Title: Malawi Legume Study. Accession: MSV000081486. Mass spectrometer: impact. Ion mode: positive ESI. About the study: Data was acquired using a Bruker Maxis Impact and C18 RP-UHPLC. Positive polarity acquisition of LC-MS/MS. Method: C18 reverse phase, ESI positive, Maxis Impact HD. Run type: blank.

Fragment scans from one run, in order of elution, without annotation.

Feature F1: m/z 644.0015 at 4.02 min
(126.055 487)
(165.022 585)
(184.982 634)
(213.098 926)
(251.134 585)
(264.270 536)
(269.051 487)
(338.216 560)
(347.930 487)
(348.934 902)
(351.990 780)
(372.832 658)
(382.007 609)
(426.773 707)
(443.735 780)
(461.553 560)
(463.008 585)
(493.169 512)
(517.255 999)
(522.029 780)
(553.763 585)
(571.014 512)
(576.769 682)
(577.797 536)
(583.013 536)
(596.520 512)
(641.000 512)
(641.495 585)

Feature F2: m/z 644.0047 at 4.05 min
(215.013 44)
(237.005 48)
(251.137 39)
(337.101 39)
(363.234 39)
(381.165 43)
(394.977 58)
(396.676 43)
(397.854 39)
(413.017 39)
(416.892 41)
(425.028 39)
(434.076 39)
(498.956 43)
(500.496 39)
(515.186 48)
(517.358 61)
(520.566 63)
(531.419 43)
(532.111 58)
(539.676 41)
(539.956 41)
(557.244 44)
(598.715 65)
(622.018 72)
(640.810 61)
(642.350 101)
(644.014 999)

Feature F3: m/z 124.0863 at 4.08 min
(123.069 48)
(123.093 101)
(124.086 999)

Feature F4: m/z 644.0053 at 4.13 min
(104.043 58)
(131.976 63)
(171.101 56)
(185.090 53)
(277.222 65)
(305.942 58)
(312.974 51)
(317.030 60)
(354.957 65)
(377.044 68)
(388.869 70)
(457.052 75)
(458.485 51)
(474.490 56)
(475.246 77)
(487.975 53)
(522.106 53)
(536.798 60)
(543.103 65)
(557.051 51)
(560.982 56)
(571.178 56)
(577.410 51)
(612.175 85)
(612.374 70)
(641.021 87)
(641.281 123)
(644.015 999)

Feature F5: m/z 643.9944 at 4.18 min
(215.995 473)
(245.065 386)
(253.959 368)
(254.114 350)
(254.158 596)
(261.945 421)
(285.024 403)
(315.223 719)
(337.094 421)
(356.125 333)
(361.979 403)
(363.181 473)
(382.071 473)
(392.908 596)
(399.017 473)
(431.044 771)
(435.535 596)
(471.198 386)
(472.303 350)
(496.980 368)
(509.003 333)
(524.923 438)
(525.974 350)
(528.002 386)
(546.813 473)
(554.167 438)
(613.122 806)
(640.999 999)

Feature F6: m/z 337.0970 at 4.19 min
(116.011 644)
(116.983 377)
(176.972 355)
(177.014 467)
(193.050 467)
(197.988 577)
(224.934 422)
(236.929 400)
(238.138 644)
(242.936 755)
(259.904 999)
(263.162 400)
(277.033 422)
(296.061 688)
(306.982 622)
(315.924 377)
(331.219 422)
(335.166 444)

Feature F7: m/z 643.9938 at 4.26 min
(127.076 636)
(156.985 878)
(161.809 575)
(167.119 697)
(168.931 666)
(182.883 666)
(214.930 787)
(245.947 878)
(271.933 636)
(272.145 605)
(313.048 666)
(318.289 757)
(322.993 969)
(342.147 545)
(358.995 545)
(380.105 818)
(380.977 999)
(387.762 727)
(421.216 545)
(443.916 545)
(458.966 666)
(479.868 939)
(503.918 636)
(505.168 727)
(520.529 605)
(532.000 605)
(607.355 575)
(635.910 697)

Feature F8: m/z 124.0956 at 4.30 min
(83.059 950)
(84.958 414)
(107.061 999)

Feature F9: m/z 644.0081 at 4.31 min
(105.029 80)
(140.911 71)
(158.010 71)
(181.000 71)
(203.099 80)
(271.158 96)
(331.135 86)
(337.116 123)
(343.064 108)
(346.660 74)
(419.065 68)
(431.453 83)
(434.767 96)
(438.427 92)
(444.235 86)
(451.035 74)
(457.229 68)
(493.987 86)
(500.822 68)
(535.901 77)
(555.862 80)
(562.212 111)
(564.012 83)
(586.902 83)
(599.003 74)
(607.036 89)
(627.065 77)
(644.012 999)

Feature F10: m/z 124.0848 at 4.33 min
(83.062 38)
(99.041 21)
(102.971 21)
(107.063 26)
(124.087 999)

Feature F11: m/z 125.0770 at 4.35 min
(83.063 162)
(84.043 189)
(84.958 338)
(100.991 142)
(125.077 999)

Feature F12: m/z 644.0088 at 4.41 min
(174.018 67)
(184.070 58)
(190.999 58)
(275.122 76)
(291.029 86)
(337.106 89)
(382.818 55)
(393.132 92)
(397.977 79)
(412.798 86)
(454.952 55)
(463.996 79)
(468.221 79)
(479.091 89)
(488.376 98)
(492.082 104)
(506.937 73)
(530.976 67)
(536.293 98)
(537.005 82)
(549.698 55)
(584.702 95)
(588.246 64)
(605.043 61)
(639.468 58)
(641.018 64)
(642.363 110)
(644.013 999)
